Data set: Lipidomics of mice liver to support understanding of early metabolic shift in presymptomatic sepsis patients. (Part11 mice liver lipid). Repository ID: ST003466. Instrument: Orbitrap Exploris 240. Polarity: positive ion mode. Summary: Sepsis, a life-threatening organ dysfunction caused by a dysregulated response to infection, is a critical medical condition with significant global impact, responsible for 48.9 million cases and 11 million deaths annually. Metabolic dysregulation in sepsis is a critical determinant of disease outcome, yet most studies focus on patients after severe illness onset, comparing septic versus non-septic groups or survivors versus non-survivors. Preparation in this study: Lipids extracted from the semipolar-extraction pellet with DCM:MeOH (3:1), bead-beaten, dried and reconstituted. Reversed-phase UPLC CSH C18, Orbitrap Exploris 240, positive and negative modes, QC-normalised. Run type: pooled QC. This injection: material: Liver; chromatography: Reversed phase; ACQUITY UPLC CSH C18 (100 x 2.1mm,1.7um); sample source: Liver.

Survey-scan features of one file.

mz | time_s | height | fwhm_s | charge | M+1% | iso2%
742.674 | 954 | 2.5e6 | 10 | 1 | 47 | 14
721.553 | 954 | 1.5e6 | 10 | 1 | 45 | 15
1435.522 | 954 | 5.1e5 | 3 | 1 | 92 | 75
920.770 | 955 | 3.7e6 | 4 | 1 | 70 | -
925.725 | 955 | 2.1e6 | 4 | 1 | 59 | 26
1378.458 | 955 | 1.7e6 | 3 | 1 | 131 | -
941.700 | 955 | 1.6e6 | 5 | 1 | 63 | 39
976.832 | 955 | 1.1e6 | 4 | 1 | 73 | 41
962.817 | 955 | 6.8e5 | 4 | 1 | 75 | -
946.786 | 956 | 2.3e6 | 4 | 1 | 73 | -
951.742 | 956 | 1.3e6 | 4 | 1 | 57 | 21
683.601 | 956 | 1.2e6 | 10 | - | - | -
967.715 | 956 | 1.1e6 | 4 | 1 | 70 | 39
1002.849 | 956 | 7.4e5 | 3 | 1 | 66 | 29
989.841 | 956 | 4.1e5 | 3 | 1 | 58 | -
974.817 | 956 | 4.0e5 | 4 | 1 | 66 | -
988.834 | 956 | 3.8e5 | 4 | - | - | -
862.770 | 958 | 1.2e6 | 3 | 2 | 117 | -
862.269 | 958 | 7.0e5 | 3 | - | - | -
1212.329 | 960 | 3.6e5 | 4 | 2 | 213 | -
1350.372 | 962 | 1.1e6 | 4 | 1 | 134 | -
896.770 | 963 | 1.9e6 | 5 | 1 | 57 | -
901.725 | 963 | 1.1e6 | 5 | 1 | 64 | -
927.741 | 963 | 9.9e5 | 5 | 1 | 69 | 22
917.700 | 963 | 8.2e5 | 4 | 1 | 61 | -
943.715 | 963 | 6.8e5 | 5 | 1 | 69 | 35
952.832 | 963 | 6.7e5 | 3 | 1 | 56 | -
950.814 | 963 | 3.8e5 | 5 | 1 | 49 | -
922.786 | 964 | 1.6e6 | 5 | 1 | 66 | 35
978.848 | 964 | 5.4e5 | 5 | 1 | 67 | 29
768.708 | 964 | 4.1e5 | 9 | 1 | 55 | -
1452.477 | 965 | 9.9e5 | 4 | 1 | 141 | -
903.820 | 966 | 7.5e5 | 5 | 1 | 39 | -
820.738 | 966 | 7.1e5 | 6 | 1 | 60 | 23
825.695 | 966 | 4.0e5 | 6 | 1 | 54 | 20
846.755 | 966 | 4.2e6 | 5 | 1 | 60 | 21
851.710 | 966 | 2.1e6 | 5 | 1 | 60 | 19
867.684 | 966 | 1.4e6 | 4 | 1 | 49 | 20
899.279 | 966 | 1.3e6 | 3 | - | - | -
888.802 | 966 | 7.8e5 | 5 | 1 | 65 | 20
900.279 | 967 | 3.1e6 | 3 | 1 | 70 | 33
902.818 | 968 | 1.1e6 | 7 | - | - | -
893.700 | 969 | 4.8e6 | 5 | 1 | 60 | 25
914.817 | 969 | 2.9e6 | 5 | 1 | 68 | 22
954.848 | 970 | 4.5e6 | 4 | 1 | 71 | 27
919.715 | 970 | 3.6e6 | 4 | 1 | 62 | 26
940.833 | 970 | 2.2e6 | 4 | 1 | 64 | 26
926.817 | 970 | 1.6e6 | 5 | 1 | 72 | -
922.786 | 972 | 1.1e6 | 5 | 1 | 72 | -
927.742 | 972 | 7.3e5 | 4 | 1 | 63 | -
943.715 | 972 | 5.9e5 | 5 | 1 | 71 | 54
978.848 | 972 | 4.3e5 | 4 | 1 | 72 | -
924.799 | 972 | 7.7e5 | 6 | 1 | 60 | -
948.801 | 972 | 5.2e5 | 5 | 1 | 71 | -
1425.391 | 973 | 1.2e6 | 4 | 1 | 126 | 94
1424.391 | 973 | 8.2e5 | 4 | - | - | -
782.723 | 973 | 4.1e5 | 9 | 1 | 54 | 21
1100.313 | 974 | 4.1e6 | 4 | 2 | 210 | -
936.288 | 975 | 1.4e6 | 3 | 2 | 176 | -
1137.822 | 981 | 5.5e6 | 4 | 2 | 157 | -
1137.321 | 981 | 2.4e6 | 4 | - | - | -
829.798 | 982 | 2.6e6 | 4 | 1 | 55 | 16
834.754 | 982 | 1.7e6 | 4 | 1 | 56 | 17
885.861 | 982 | 1.1e6 | 4 | 1 | 59 | 22
850.728 | 982 | 7.9e5 | 4 | 1 | 57 | 22
871.845 | 982 | 5.1e5 | 4 | 1 | 60 | -
857.829 | 982 | 4.6e5 | 4 | 1 | 61 | -
973.798 | 982 | 2.1e6 | 3 | 2 | 136 | -
973.297 | 982 | 1.1e6 | 3 | - | - | -
796.739 | 983 | 7.5e5 | 7 | 1 | 57 | 22
801.693 | 983 | 4.9e5 | 6 | 1 | 52 | 22
822.754 | 984 | 4.1e5 | 7 | 1 | 70 | -
852.801 | 984 | 3.8e5 | 7 | 1 | 72 | -
848.770 | 984 | 2.2e6 | 5 | 1 | 61 | 20
853.726 | 984 | 1.3e6 | 5 | 1 | 54 | 17
869.699 | 984 | 6.8e5 | 5 | 1 | 57 | 21
890.817 | 984 | 5.0e5 | 5 | 1 | 55 | -
930.848 | 985 | 5.3e6 | 4 | 1 | 64 | 22
895.715 | 985 | 3.3e6 | 5 | 1 | 63 | 26
916.832 | 985 | 2.0e6 | 4 | 1 | 72 | 26
904.831 | 985 | 1.3e6 | 5 | 1 | 53 | 16
905.757 | 986 | 3.0e6 | 5 | 1 | 64 | 21
956.864 | 986 | 2.7e6 | 4 | 1 | 69 | 31
921.731 | 986 | 1.7e6 | 5 | 1 | 65 | 34
942.848 | 986 | 1.2e6 | 4 | 1 | 61 | 35
928.832 | 986 | 1.1e6 | 4 | 1 | 61 | -
926.816 | 987 | 4.7e5 | 5 | 1 | 75 | -
1174.831 | 988 | 3.7e6 | 4 | 2 | 155 | -
1174.331 | 988 | 1.5e6 | 4 | - | - | -
1010.807 | 990 | 1.7e6 | 4 | 2 | 137 | -
1010.307 | 990 | 7.7e5 | 4 | - | - | -
810.755 | 992 | 5.1e5 | 9 | 1 | 54 | 20
1211.340 | 994 | 1.1e6 | 3 | 2 | 222 | -
1047.817 | 996 | 1.1e6 | 3 | 2 | 139 | -
1047.317 | 996 | 4.9e5 | 4 | - | - | -
1248.850 | 999 | 1.5e6 | 3 | 2 | 165 | -
1248.349 | 999 | 5.8e5 | 4 | - | - | -
876.801 | 1000 | 2.2e6 | 5 | 1 | 60 | 25
881.757 | 1000 | 1.5e6 | 5 | 1 | 57 | 18
932.864 | 1000 | 1.1e6 | 5 | 1 | 68 | 27
897.730 | 1000 | 7.7e5 | 5 | 1 | 66 | 25
850.786 | 1000 | 7.6e5 | 5 | 1 | 64 | -
855.741 | 1000 | 4.5e5 | 5 | 1 | 66 | 18
902.817 | 1001 | 1.5e6 | 5 | 1 | 67 | -
824.770 | 1001 | 1.0e6 | 5 | 1 | 55 | 20
907.772 | 1001 | 8.3e5 | 5 | 1 | 64 | 27
958.879 | 1001 | 6.9e5 | 5 | 1 | 66 | 29
829.725 | 1001 | 6.3e5 | 5 | 1 | 65 | 19
880.833 | 1001 | 6.3e5 | 5 | 1 | 54 | 17
923.746 | 1001 | 5.0e5 | 5 | 1 | 63 | 27
918.848 | 1001 | 4.8e5 | 5 | 1 | 65 | 24
906.847 | 1001 | 4.3e5 | 5 | 1 | 61 | 25
1084.827 | 1003 | 7.3e5 | 4 | 2 | 157 | -
1285.359 | 1004 | 4.2e5 | 3 | - | - | -
1285.859 | 1005 | 1.1e6 | 3 | 2 | 163 | -
1359.878 | 1015 | 4.3e5 | 4 | 2 | 192 | -
852.801 | 1018 | 6.3e5 | 5 | 1 | 64 | 19
857.757 | 1018 | 4.1e5 | 5 | 1 | 65 | 19
908.864 | 1018 | 3.7e5 | 5 | 1 | 56 | 25
880.833 | 1032 | 4.5e5 | 5 | 1 | 66 | 22
371.241 | 1142 | 7.6e5 | 301 | - | - | -
228.105 | 1166 | 9.3e5 | 191 | - | - | -
216.923 | 1234 | 4.8e5 | 260 | - | - | -
721.579 | 1242 | 4.0e5 | 298 | - | - | -
388.394 | 1259 | 2.8e6 | 424 | - | - | -
360.363 | 1259 | 1.5e6 | 312 | 1 | 28 | 4
226.951 | 1261 | 1.9e6 | 8 | 1 | 3 | -
430.914 | 1261 | 9.6e5 | 7 | 1 | 8 | -
272.944 | 1261 | 5.3e5 | 8 | 1 | 14 | 16
295.957 | 1261 | 4.2e5 | 5 | - | - | -
408.919 | 1261 | 3.7e5 | 7 | 1 | 16 | -
566.889 | 1261 | 6.7e5 | 6 | 1 | 9 | -
498.901 | 1261 | 6.5e5 | 7 | - | - | -
362.926 | 1261 | 6.3e5 | 7 | 1 | 8 | -
634.876 | 1261 | 5.0e5 | 6 | - | - | -
702.864 | 1261 | 4.4e5 | 6 | - | - | -
395.411 | 1261 | 3.6e5 | 3 | 1 | 37 | -
288.922 | 1263 | 7.5e5 | 13 | - | - | -
